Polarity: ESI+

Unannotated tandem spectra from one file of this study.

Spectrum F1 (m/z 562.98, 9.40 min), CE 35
<Mz>554.70 553.71 545.68 544.80 498.53 489.36 435.93 434.98</Mz>
<i>20 100 8 11 4 5 4 7</i>

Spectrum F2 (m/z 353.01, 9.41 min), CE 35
<Mz>343.97 343.21 334.56 314.98 308.97 296.92 288.98 244.79 227.00 224.85</Mz>
<i>37 31 29 67 34 81 100 31 32 49</i>

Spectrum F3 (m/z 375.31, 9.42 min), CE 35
<Mz>346.73 330.05 328.82 310.94 306.93 300.90 270.00 248.97 241.97 223.97</Mz>
<i>15 12 10 87 100 9 18 15 16 27</i>

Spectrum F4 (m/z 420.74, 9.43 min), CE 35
<Mz>411.52 402.95 402.04 392.76 377.06 345.89 330.99 306.94 234.83 207.91</Mz>
<i>53 49 82 53 41 59 100 70 38 76</i>

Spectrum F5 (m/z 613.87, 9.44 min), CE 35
<Mz>605.28 604.37 596.40 595.65 551.62 486.44 485.42 358.07 357.00 356.14</Mz>
<i>36 46 33 41 45 100 49 42 52 33</i>

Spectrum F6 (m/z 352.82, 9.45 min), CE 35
<Mz>335.03 314.81 308.65 307.04 296.77 289.06 282.03 242.82 226.01 224.81</Mz>
<i>28 57 50 33 66 54 31 36 39 100</i>

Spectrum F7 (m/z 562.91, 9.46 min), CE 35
<Mz>554.75 553.75 545.79 544.84 489.60 435.08</Mz>
<i>14 100 6 17 5 6</i>

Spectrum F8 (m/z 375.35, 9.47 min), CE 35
<Mz>346.77 329.96 328.89 311.05 307.10 282.99 269.95 249.00 241.85 223.85</Mz>
<i>18 14 16 91 100 12 17 11 13 23</i>

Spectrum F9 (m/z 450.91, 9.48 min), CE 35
<Mz>450.84 433.18 422.86 410.19 406.79 394.97 390.95 344.97 323.05 306.97</Mz>
<i>38 33 17 18 16 16 97 100 45 20</i>

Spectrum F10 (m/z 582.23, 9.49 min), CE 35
<Mz>573.56 572.68 565.35 564.17 563.35 518.08 517.33 509.52 508.60 454.14</Mz>
<i>21 100 4 18 4 5 5 5 13 5</i>

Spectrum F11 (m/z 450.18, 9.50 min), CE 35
<Mz>440.91 433.19 432.03 406.90 405.91 405.00 391.05 385.94 323.05 322.04</Mz>
<i>48 46 69 47 45 95 74 51 100 66</i>

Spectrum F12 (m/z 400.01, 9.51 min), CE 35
<Mz>390.94 390.03 384.49 382.22 340.10 331.85 325.96 271.99 232.65 214.71</Mz>
<i>13 11 11 8 8 12 18 9 28 100</i>

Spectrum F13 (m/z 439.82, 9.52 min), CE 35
<Mz>439.73 431.93 430.58 422.15 365.25 347.97 346.85 312.18 306.92 228.74</Mz>
<i>19 29 21 22 15 25 100 17 14 14</i>

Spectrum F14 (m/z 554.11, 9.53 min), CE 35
<Mz>545.62 544.82 536.51 535.70 496.02 489.81 471.44 448.88 413.50 404.48</Mz>
<i>33 100 15 20 9 13 11 14 41 20</i>

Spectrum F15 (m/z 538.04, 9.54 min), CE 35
<Mz>529.44 528.53 520.00 519.29 477.23 409.99 299.78 298.63 282.14 281.10</Mz>
<i>15 19 100 54 11 18 31 20 18 11</i>

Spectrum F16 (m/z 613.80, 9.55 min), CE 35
<Mz>604.63 596.08 595.23 551.72 486.52 485.38 358.20 357.06 356.23 307.04</Mz>
<i>76 68 25 45 100 59 54 39 46 20</i>

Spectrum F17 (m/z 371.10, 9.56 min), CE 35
<Mz>371.01 352.80 314.70 310.95 308.05 284.03 260.64 243.99 242.82 240.84</Mz>
<i>17 15 27 25 14 14 33 18 100 14</i>

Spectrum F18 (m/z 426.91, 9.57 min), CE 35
<Mz>408.92 358.93 345.03 298.94 298.12 296.89 241.99 240.85 232.66 214.81</Mz>
<i>45 27 97 77 22 25 21 98 33 100</i>

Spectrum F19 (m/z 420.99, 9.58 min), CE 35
<Mz>420.85 412.17 411.46 403.06 392.77 346.93 330.92 329.10 306.99 284.09</Mz>
<i>22 33 22 51 48 27 100 27 62 25</i>

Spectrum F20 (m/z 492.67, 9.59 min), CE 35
<Mz>475.12 474.12 472.35 435.88 419.12 365.07 364.06 362.43 345.02 307.03</Mz>
<i>23 33 24 16 28 29 100 18 29 23</i>

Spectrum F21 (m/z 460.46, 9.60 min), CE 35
<Mz>450.89 443.09 442.12 416.85 403.75 399.81 393.08 392.08 386.09 346.09</Mz>
<i>100 81 84 64 50 60 50 49 88 68</i>

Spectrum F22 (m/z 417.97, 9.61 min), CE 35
<Mz>417.74 408.80 406.45 400.20 373.81 353.91 342.94 290.89 290.12 174.92</Mz>
<i>33 31 40 100 42 44 68 35 37 62</i>

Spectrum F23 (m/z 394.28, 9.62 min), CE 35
<Mz>384.89 377.10 375.99 366.85 352.85 349.00 303.91 302.58 285.97 243.99</Mz>
<i>98 85 100 84 65 92 93 67 64 97</i>

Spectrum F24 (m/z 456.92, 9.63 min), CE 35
<Mz>456.71 448.34 439.27 438.34 413.37 412.34 383.03 346.84 329.09 307.11</Mz>
<i>6 5 7 4 5 3 6 4 10 100</i>

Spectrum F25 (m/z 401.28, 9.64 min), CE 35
<Mz>400.89 383.82 382.95 373.07 357.02 345.16 327.07 296.04 270.97 257.03</Mz>
<i>87 57 100 64 62 65 48 65 60 68</i>

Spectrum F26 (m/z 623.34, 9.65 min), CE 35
<Mz>613.95 606.44 605.72 495.08 434.89 431.21 403.19 344.27 332.21 307.05</Mz>
<i>13 100 94 40 31 19 14 32 17 20</i>

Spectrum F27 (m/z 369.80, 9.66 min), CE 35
<Mz>363.42 352.02 351.40 326.73 324.85 312.97 310.77 306.99 260.68 242.99</Mz>
<i>70 83 26 16 24 23 16 100 24 21</i>

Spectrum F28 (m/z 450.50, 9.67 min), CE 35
<Mz>441.11 432.90 431.70 422.91 408.46 405.06 391.01 344.98 324.12 323.02</Mz>
<i>6 12 5 6 7 63 100 62 13 14</i>

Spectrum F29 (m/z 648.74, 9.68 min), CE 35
<Mz>639.41 638.80 636.46 630.54 583.84 567.74 555.85 521.02 411.21 324.13</Mz>
<i>8 5 30 100 10 28 8 7 9 7</i>

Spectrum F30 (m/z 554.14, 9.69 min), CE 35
<Mz>544.99 536.04 495.98 490.06 480.04 471.39 413.34 404.38 355.20 226.96</Mz>
<i>100 15 5 12 5 10 39 14 5 8</i>
